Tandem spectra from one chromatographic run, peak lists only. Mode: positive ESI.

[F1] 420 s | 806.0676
184.073 7
478.332 1
502.250 1
502.329 7
503.334 2
504.339 1
504.813 1
506.295 1
506.356 6
507.365 2
521.299 1
603.531 2
604.533 2
622.506 1
627.538 1
663.438 2
663.939 2
665.953 1
718.569 1
746.515 1
748.596 1
765.473 2
784.583 1
786.578 1
786.605 1
787.599 1
803.536 1
806.072 100

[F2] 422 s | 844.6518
184.072 11
786.599 100
844.644 32

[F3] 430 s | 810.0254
86.099 2
184.073 100
185.078 4
624.567 3
626.513 7
626.557 4
651.529 6
677.540 3
748.554 5
748.582 2
749.520 2
750.518 16
750.579 9
759.660 3
760.633 3
775.526 7
782.621 9
784.567 2
784.618 2
785.603 6
785.652 18
786.580 2
787.595 4
800.494 3
806.565 3
807.572 6
807.635 34

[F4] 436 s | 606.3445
159.080 6
193.041 6
213.164 7
214.167 6
215.143 16
216.146 12
223.052 40
224.055 21
241.062 12
242.065 6
243.175 7
244.178 9
271.206 34
272.210 43
279.115 100
280.118 88
297.126 18
298.129 14
335.177 69
336.181 95
343.085 13
344.088 12
361.097 8
438.129 7
493.190 7
494.193 20
550.254 37
604.381 9

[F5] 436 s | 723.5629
579.542 2
580.536 26
581.540 21
582.544 100
723.562 82

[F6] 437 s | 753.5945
203.179 6
204.183 3
269.226 4
270.230 3
294.318 5
295.321 4
307.300 6
308.305 5
361.274 93
362.278 100
392.292 72
393.295 62
467.332 3
484.281 7
485.282 11
611.538 6
612.542 72
735.549 10

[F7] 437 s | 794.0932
86.098 1
184.072 57
185.079 5
492.341 4
508.384 4
585.571 3
605.549 2
652.543 2
653.556 1
734.522 2
735.528 2
743.527 2
792.089 1
794.091 100

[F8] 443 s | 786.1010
125.000 3
184.073 100
767.640 3
786.099 3

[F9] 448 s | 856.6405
184.073 10
737.560 1
796.518 1
796.637 4
797.525 1
797.606 1
798.631 16
856.641 100

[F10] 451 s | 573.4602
59.064 29
299.265 11
538.480 38
538.519 5
573.464 100

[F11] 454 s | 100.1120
53.043 5
55.058 100
83.088 77
100.115 60

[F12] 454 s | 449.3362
59.063 28
162.946 9
184.076 2
222.018 4
262.255 8
350.222 4
350.342 12
410.307 16
419.311 100
419.812 5
449.333 56

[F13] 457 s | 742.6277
83.088 2
100.113 29
184.073 21
337.271 11
351.289 1
406.303 3
579.531 7
601.530 5
627.532 3
641.514 9
683.480 2
683.508 3
699.478 5
707.506 8
725.511 2
725.566 3
742.630 100

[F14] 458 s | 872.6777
184.072 28
799.673 3
813.557 4
813.675 3
814.635 100

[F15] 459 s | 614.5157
59.063 1
83.085 2
100.113 35
100.134 1
133.086 1
313.275 7
429.231 3
563.334 3
579.368 3
579.383 4
596.593 3
597.410 1
597.446 3
612.654 3
614.514 100

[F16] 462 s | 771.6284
184.073 3
264.268 4
390.374 1
612.607 20
630.618 64
710.588 3
712.535 2
753.626 9
771.627 100

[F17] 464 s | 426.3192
93.072 1
100.113 3
118.918 1
162.947 11
166.065 1
184.074 2
222.022 4
264.271 8
285.184 1
307.204 2
345.216 1
374.375 1
396.777 2
404.333 2
417.312 17
426.319 100

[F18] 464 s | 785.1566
184.073 100
185.068 4
185.082 11
264.262 7
782.575 48

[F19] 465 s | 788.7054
125.000 5
184.073 100
185.076 40
770.659 16
786.145 7

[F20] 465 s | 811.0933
125.002 3
184.073 47
587.596 4
604.606 3
626.588 19
626.614 3
627.586 75
628.586 5
750.577 19
750.606 2
751.579 100
752.581 10
776.574 4
786.592 2
787.636 2
787.668 7
792.667 7
808.586 8
811.087 4

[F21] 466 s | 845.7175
184.073 17
787.666 100
845.716 19

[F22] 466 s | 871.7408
184.073 15
813.682 100
871.733 18

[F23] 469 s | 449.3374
59.063 65
265.125 4
350.345 23
366.214 5
410.300 4
418.833 5
419.311 15
419.836 5
449.337 100

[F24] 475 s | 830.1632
124.998 6
184.073 100
185.076 34
186.077 11
640.589 4
641.605 6
652.590 6
653.594 12
750.590 6
751.569 6
764.585 7
765.584 15
772.597 6
776.590 18
777.595 13
787.550 4
790.607 4
809.644 24
810.642 28
811.696 4
813.700 8
822.632 11
823.659 52
824.666 47
826.662 6
827.052 4
827.134 6
830.156 58

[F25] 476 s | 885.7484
184.072 12
786.591 4
825.668 4
827.693 100
885.739 22

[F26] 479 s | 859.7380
184.073 15
801.682 100
859.731 26

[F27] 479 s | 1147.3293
341.018 2
355.070 11
356.077 7
371.097 8
372.112 3
429.086 3
430.092 6
445.123 5
446.106 4
446.130 3
503.110 3
504.103 2
823.655 7
823.684 7
824.647 4
824.698 5
835.666 4
835.677 5
836.644 9
837.129 3
837.159 3
837.184 4
849.667 4
850.682 11
1112.248 2
1112.285 7
1112.312 6
1147.329 100

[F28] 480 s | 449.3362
59.063 67
100.114 4
222.016 2
347.247 2
348.178 2
350.339 20
368.335 2
407.184 6
419.307 3
419.330 11
419.803 11
419.812 2
420.314 19
428.817 22
449.338 100

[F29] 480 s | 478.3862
88.079 19
88.113 79
184.069 2
193.068 2
395.164 2
418.335 6
418.808 2
426.316 3
427.801 5
478.382 100

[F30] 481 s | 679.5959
59.064 20
266.276 1
579.596 1
580.581 4
580.608 1
581.528 1
602.509 1
602.592 3
621.589 1
677.510 1
679.598 100

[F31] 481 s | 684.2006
147.064 1
207.033 2
221.085 4
267.002 2
281.054 3
295.099 1
324.989 1
341.019 14
355.071 9
400.982 2
415.032 1
429.091 23
489.048 1
489.065 1
563.089 1
682.026 1
682.342 1
684.199 100

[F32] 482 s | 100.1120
53.042 5
55.058 100
83.088 70
100.115 59

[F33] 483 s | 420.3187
84.077 1
118.920 3
149.018 2
150.029 3
162.946 11
171.136 2
222.022 4
240.032 2
250.254 2
264.269 9
288.193 2
294.996 1
297.013 5
301.208 2
313.013 8
319.194 3
321.233 1
325.039 7
337.196 1
343.053 2
355.100 2
367.343 1
385.310 4
390.792 2
403.138 2
405.317 1
411.314 26
420.317 100

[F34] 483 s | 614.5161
55.060 1
83.087 1
89.064 1
100.113 23
281.010 2
313.240 1
313.275 3
314.275 2
315.281 3
341.266 2
341.300 1
355.284 1
428.386 1
429.230 2
458.997 1
509.458 2
523.486 1
563.347 4
579.370 6
579.515 2
579.546 3
597.453 3
614.516 100

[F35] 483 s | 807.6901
184.072 3
185.079 1
594.613 1
600.600 1
624.500 1
624.575 1
624.623 5
748.527 1
748.615 17
749.633 1
801.681 2
807.687 100

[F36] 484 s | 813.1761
184.073 100
185.080 5
600.615 5
612.615 3
640.600 13
641.599 7
753.603 3
764.589 26
765.596 20
783.635 7
795.681 3
801.632 3
801.682 81
802.682 76
813.166 71

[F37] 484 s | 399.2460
57.072 3
59.065 5
88.113 6
100.113 8
101.100 3
129.061 1
135.115 1
161.132 1
173.096 5
180.975 1
199.072 20
213.115 2
256.970 16
299.157 22
319.203 7
320.196 1
338.960 24
338.973 9
381.313 8
381.330 8
399.251 100

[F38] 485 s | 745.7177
184.073 2
262.253 6
264.268 11
610.591 9
628.600 100
646.610 38
745.714 29

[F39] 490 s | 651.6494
59.062 8
88.114 1
95.085 1
100.111 1
261.111 1
261.132 1
264.268 6
339.281 1
339.299 3
351.288 1
379.323 3
380.318 3
427.823 1
469.358 1
534.525 17
552.529 9
552.561 2
564.438 2
591.583 2
593.593 5
615.679 2
616.534 8
616.562 2
633.577 2
633.599 3
633.638 1
633.650 1
651.648 100

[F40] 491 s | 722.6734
59.062 14
88.113 26
100.114 11
184.068 7
250.251 8
251.254 8
282.279 81
369.356 10
370.354 5
371.358 8
579.532 15
580.534 9
581.534 21
587.599 6
604.601 6
605.606 53
607.533 9
607.561 42
616.602 12
617.604 71
622.599 5
622.618 7
623.612 100
635.591 7
635.620 19
646.613 5
663.452 5
704.653 5

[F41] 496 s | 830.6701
184.072 100
185.077 16
639.648 6
647.467 5
650.641 14
654.614 12
668.654 25
689.585 13
707.595 8
723.317 6
764.653 7
771.485 16
772.590 10
772.625 5
778.612 20
779.573 11
779.627 6
780.620 7
787.555 27
787.584 12
812.662 4
812.718 5
821.705 28
822.708 31
823.665 48
823.701 24
824.667 5
828.060 8

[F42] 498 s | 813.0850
184.071 6
252.269 2
264.268 34
282.279 4
602.620 2
614.622 13
616.638 3
632.633 47
633.636 3
650.638 6
794.685 100
795.688 8

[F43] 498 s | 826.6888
184.072 30
654.612 7
778.609 23
815.700 100
816.707 3

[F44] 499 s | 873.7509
184.073 14
815.699 100
873.751 20

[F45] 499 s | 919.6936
654.609 5
778.606 15
834.672 3
837.683 73
838.685 2
863.535 2
888.661 2
919.681 100

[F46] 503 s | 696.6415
74.098 8
100.113 5
264.271 6
265.273 4
369.355 13
404.318 2
409.255 3
579.541 10
580.536 4
581.539 100
587.591 2
604.607 4
605.604 25
623.609 13
632.616 2
633.624 6
633.649 3
651.642 3
679.437 6
696.644 38

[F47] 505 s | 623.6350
236.236 12
237.240 10
250.252 3
264.268 15
265.271 14
282.278 2
575.591 3
587.595 13
605.604 100

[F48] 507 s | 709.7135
88.113 20
236.236 8
254.251 2
264.270 3
574.591 2
586.586 4
604.599 62
610.613 3
622.613 20
664.456 1
709.712 100

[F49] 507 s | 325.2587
84.082 32
88.113 100
127.088 25
139.018 15
180.160 34
181.053 13
181.064 19
196.143 33
202.053 9
208.171 59
223.105 51
224.104 29
225.155 29
238.159 47
241.080 15
242.183 48
266.190 21
279.091 21
280.098 5
283.187 27
308.245 17
308.269 11

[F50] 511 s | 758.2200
147.067 1
184.073 29
207.028 1
221.084 1
281.048 12
282.280 4
283.286 3
326.967 1
341.010 4
341.027 2
355.074 4
361.275 3
362.280 2
415.034 5
429.090 6
445.125 1
503.110 15
723.510 2
741.531 4
758.215 100

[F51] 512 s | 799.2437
59.065 13
125.000 10
184.074 100
684.607 45
782.575 24

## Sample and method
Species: Homo sapiens
Study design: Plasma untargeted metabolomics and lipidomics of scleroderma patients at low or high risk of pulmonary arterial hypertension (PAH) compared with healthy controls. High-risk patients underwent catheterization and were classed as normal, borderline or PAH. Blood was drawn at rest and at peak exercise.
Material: plasma
Treatment: peak exercise
Method: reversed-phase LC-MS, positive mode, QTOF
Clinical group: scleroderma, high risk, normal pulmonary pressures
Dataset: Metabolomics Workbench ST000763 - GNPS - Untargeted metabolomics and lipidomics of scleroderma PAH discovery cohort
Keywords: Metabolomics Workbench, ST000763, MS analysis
